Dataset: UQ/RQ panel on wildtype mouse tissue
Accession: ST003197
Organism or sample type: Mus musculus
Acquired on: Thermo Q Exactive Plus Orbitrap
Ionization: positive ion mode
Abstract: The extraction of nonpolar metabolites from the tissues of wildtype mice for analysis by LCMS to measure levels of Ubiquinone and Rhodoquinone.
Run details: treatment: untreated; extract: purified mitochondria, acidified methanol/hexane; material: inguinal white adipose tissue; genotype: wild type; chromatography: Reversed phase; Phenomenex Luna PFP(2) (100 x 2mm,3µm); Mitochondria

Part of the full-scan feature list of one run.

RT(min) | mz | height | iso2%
4.54 | 738.6 | 5.8e4 | -
4.54 | 983.7 | 5.7e4 | -
4.54 | 756.6 | 5.5e4 | -
4.54 | 743.6 | 5.5e4 | -
4.54 | 850.7 | 5.4e4 | -
4.54 | 886.7 | 5.3e4 | -
4.54 | 722.6 | 5.2e4 | -
4.54 | 802.6 | 5.1e4 | -
4.54 | 622.6 | 5.1e4 | -
4.54 | 824.7 | 5.1e4 | -
4.54 | 678.6 | 5.0e4 | -
4.54 | 988.7 | 4.8e4 | -
4.54 | 740.6 | 4.8e4 | -
4.54 | 605.5 | 4.7e4 | -
4.54 | 776.7 | 4.7e4 | -
4.54 | 741.6 | 4.6e4 | -
4.54 | 820.7 | 4.6e4 | -
4.54 | 681.6 | 4.5e4 | -
4.54 | 929.7 | 4.5e4 | -
4.54 | 829.6 | 4.5e4 | -
4.54 | 710.6 | 4.5e4 | -
4.54 | 783.6 | 4.4e4 | -
4.54 | 613.5 | 4.3e4 | -
4.54 | 954.8 | 4.2e4 | -
4.54 | 650.6 | 4.1e4 | -
4.54 | 985.7 | 4.1e4 | -
4.54 | 623.6 | 3.8e4 | -
4.54 | 834.7 | 3.8e4 | -
4.54 | 795.7 | 3.7e4 | -
4.54 | 881.7 | 3.5e4 | -
4.54 | 996.8 | 3.3e4 | -
4.54 | 848.6 | 3.1e4 | -
4.54 | 979.7 | 3.0e4 | -
4.54 | 748.6 | 2.3e4 | -
4.54 | 667.6 | 2.1e4 | -
4.54 | 874.8 | 2.1e4 | -
4.54 | 607.0 | 1.7e4 | -
4.54 | 999.8 | 1.6e4 | -
4.55 | 705.5 | 9.7e4 | -
4.55 | 715.6 | 9.5e4 | -
4.55 | 752.7 | 9.5e4 | -
4.55 | 673.5 | 8.9e4 | -
4.55 | 674.5 | 8.4e4 | -
4.55 | 718.6 | 7.2e4 | -
4.55 | 716.6 | 7.2e4 | -
4.55 | 770.6 | 6.8e4 | -
4.55 | 606.4 | 6.6e4 | -
4.55 | 870.7 | 5.5e4 | -
4.55 | 754.6 | 5.3e4 | -
4.55 | 724.6 | 4.9e4 | -
4.55 | 698.6 | 4.8e4 | -
4.55 | 789.6 | 4.4e4 | -
4.55 | 755.6 | 4.4e4 | -
4.55 | 711.4 | 4.2e4 | -
4.55 | 703.6 | 3.9e4 | -
4.55 | 745.4 | 3.9e4 | -
4.55 | 668.6 | 3.9e4 | -
4.55 | 775.6 | 3.5e4 | -
4.55 | 900.8 | 3.3e4 | -
4.55 | 823.6 | 2.8e4 | -
4.55 | 905.8 | 2.2e4 | -
4.55 | 683.6 | 1.9e4 | -
4.55 | 735.6 | 1.8e4 | -
4.56 | 796.6 | 8.9e4 | -
4.56 | 841.6 | 5.4e4 | -
4.56 | 613.5 | 2.1e4 | -
4.57 | 656.5 | 4.4e4 | -
4.57 | 849.6 | 3.0e4 | -
4.58 | 706.5 | 9.1e4 | -
4.58 | 628.5 | 9.0e4 | -
4.58 | 753.5 | 7.2e4 | -
4.58 | 600.5 | 5.7e4 | -
4.58 | 928.7 | 4.2e4 | -
4.59 | 810.7 | 6.5e4 | -
4.59 | 614.6 | 5.5e4 | -
4.59 | 732.6 | 3.6e4 | -
4.60 | 791.6 | 9.7e4 | -
4.60 | 734.5 | 9.3e4 | -
4.60 | 650.5 | 8.7e4 | -
4.60 | 790.6 | 3.7e4 | -
4.60 | 756.6 | 3.7e4 | -
4.60 | 668.6 | 3.3e4 | -
4.60 | 613.5 | 2.9e4 | -
4.60 | 747.6 | 2.9e4 | -
4.60 | 674.6 | 1.9e4 | -
4.60 | 705.6 | 1.8e4 | -
4.61 | 662.6 | 9.9e4 | -
4.61 | 611.5 | 9.0e4 | -
4.61 | 806.6 | 8.9e4 | -
4.61 | 843.6 | 8.5e4 | -
4.61 | 696.6 | 6.9e4 | -
4.61 | 610.6 | 6.9e4 | -
4.61 | 826.7 | 5.4e4 | -
4.61 | 688.6 | 4.6e4 | -
4.61 | 652.6 | 3.6e4 | -
4.61 | 823.7 | 3.3e4 | -
4.61 | 630.6 | 3.1e4 | -
4.61 | 607.6 | 2.4e4 | -
4.61 | 625.6 | 1.9e4 | -
4.61 | 795.7 | 1.9e4 | -
4.61 | 704.6 | 1.9e4 | -
4.61 | 673.6 | 1.6e4 | -
4.62 | 726.6 | 7.6e4 | -
4.62 | 866.7 | 5.9e4 | -
4.63 | 728.6 | 9.7e4 | -
4.63 | 618.6 | 9.3e4 | -
4.63 | 858.7 | 9.0e4 | -
4.63 | 657.5 | 8.8e4 | -
4.63 | 800.5 | 7.9e4 | -
4.63 | 938.7 | 7.0e4 | -
4.63 | 904.7 | 5.6e4 | -
4.63 | 905.7 | 5.3e4 | -
4.63 | 715.6 | 5.3e4 | -
4.63 | 851.7 | 5.3e4 | -
4.63 | 790.6 | 4.1e4 | -
4.63 | 670.5 | 3.7e4 | -
4.63 | 783.6 | 3.7e4 | -
4.63 | 629.6 | 2.7e4 | -
4.63 | 630.5 | 2.6e4 | -
4.64 | 950.7 | 9.4e4 | -
4.64 | 702.6 | 9.0e4 | -
4.64 | 918.7 | 8.9e4 | -
4.64 | 924.7 | 8.9e4 | -
4.64 | 955.7 | 8.2e4 | -
4.64 | 619.5 | 7.8e4 | -
4.64 | 982.7 | 7.5e4 | -
4.64 | 944.7 | 7.3e4 | -
4.64 | 930.7 | 7.1e4 | -
4.64 | 880.7 | 7.0e4 | -
4.64 | 822.7 | 7.0e4 | -
4.64 | 631.5 | 7.0e4 | -
4.64 | 969.7 | 6.9e4 | -
4.64 | 863.6 | 6.8e4 | -
4.64 | 885.7 | 6.7e4 | -
4.64 | 898.7 | 6.6e4 | -
4.64 | 876.7 | 6.2e4 | -
4.64 | 827.7 | 6.1e4 | -
4.64 | 981.7 | 6.1e4 | -
4.64 | 990.7 | 6.0e4 | -
4.64 | 929.7 | 5.9e4 | -
4.64 | 971.7 | 5.8e4 | -
4.64 | 912.7 | 5.6e4 | -
4.64 | 927.7 | 5.5e4 | -
4.64 | 852.7 | 5.3e4 | -
4.64 | 887.7 | 5.2e4 | -
4.64 | 865.7 | 5.2e4 | -
4.64 | 878.7 | 5.1e4 | -
4.64 | 611.5 | 5.0e4 | -
4.64 | 953.8 | 4.9e4 | -
4.64 | 799.6 | 4.8e4 | -
4.64 | 829.6 | 4.7e4 | -
4.64 | 903.7 | 4.6e4 | -
4.64 | 901.7 | 4.4e4 | -
4.64 | 997.7 | 4.3e4 | -
4.64 | 989.7 | 4.2e4 | -
4.64 | 842.7 | 4.1e4 | -
4.64 | 768.6 | 4.1e4 | -
4.64 | 798.6 | 4.0e4 | -
4.64 | 890.7 | 3.9e4 | -
4.64 | 635.0 | 3.7e4 | -
4.64 | 995.7 | 3.5e4 | -
4.64 | 847.6 | 2.9e4 | -
4.64 | 689.6 | 2.9e4 | -
4.64 | 636.0 | 2.6e4 | -
4.64 | 648.0 | 2.6e4 | -
4.64 | 622.0 | 2.5e4 | -
4.65 | 778.7 | 9.2e4 | -
4.65 | 940.8 | 8.8e4 | -
4.65 | 853.7 | 7.8e4 | -
4.65 | 879.7 | 6.6e4 | -
4.65 | 871.7 | 5.9e4 | -
4.65 | 947.7 | 4.9e4 | -
4.65 | 805.6 | 4.6e4 | -
4.65 | 987.7 | 3.9e4 | -
4.65 | 628.5 | 3.9e4 | -
4.65 | 849.7 | 3.1e4 | -
4.65 | 837.7 | 2.0e4 | -
4.66 | 697.5 | 7.5e4 | -
4.66 | 766.5 | 6.7e4 | -
4.66 | 689.5 | 6.4e4 | -
4.66 | 862.6 | 6.2e4 | -
4.66 | 676.6 | 5.6e4 | -
4.66 | 796.5 | 5.1e4 | -
4.66 | 644.6 | 5.1e4 | -
4.66 | 820.7 | 4.2e4 | -
4.66 | 746.7 | 3.9e4 | -
4.67 | 872.7 | 8.8e4 | -
4.67 | 776.6 | 8.3e4 | -
4.67 | 612.6 | 7.7e4 | -
4.69 | 711.9 | 8.6e4 | -
4.69 | 663.0 | 8.3e4 | -
4.69 | 767.4 | 8.1e4 | -
4.69 | 841.6 | 7.0e4 | -
4.69 | 765.4 | 5.9e4 | -
4.69 | 670.4 | 5.9e4 | -
4.70 | 773.4 | 1.0e5 | -
4.70 | 633.4 | 9.7e4 | -
4.70 | 754.0 | 9.7e4 | -
4.70 | 752.9 | 8.8e4 | -
4.70 | 655.2 | 7.0e4 | -
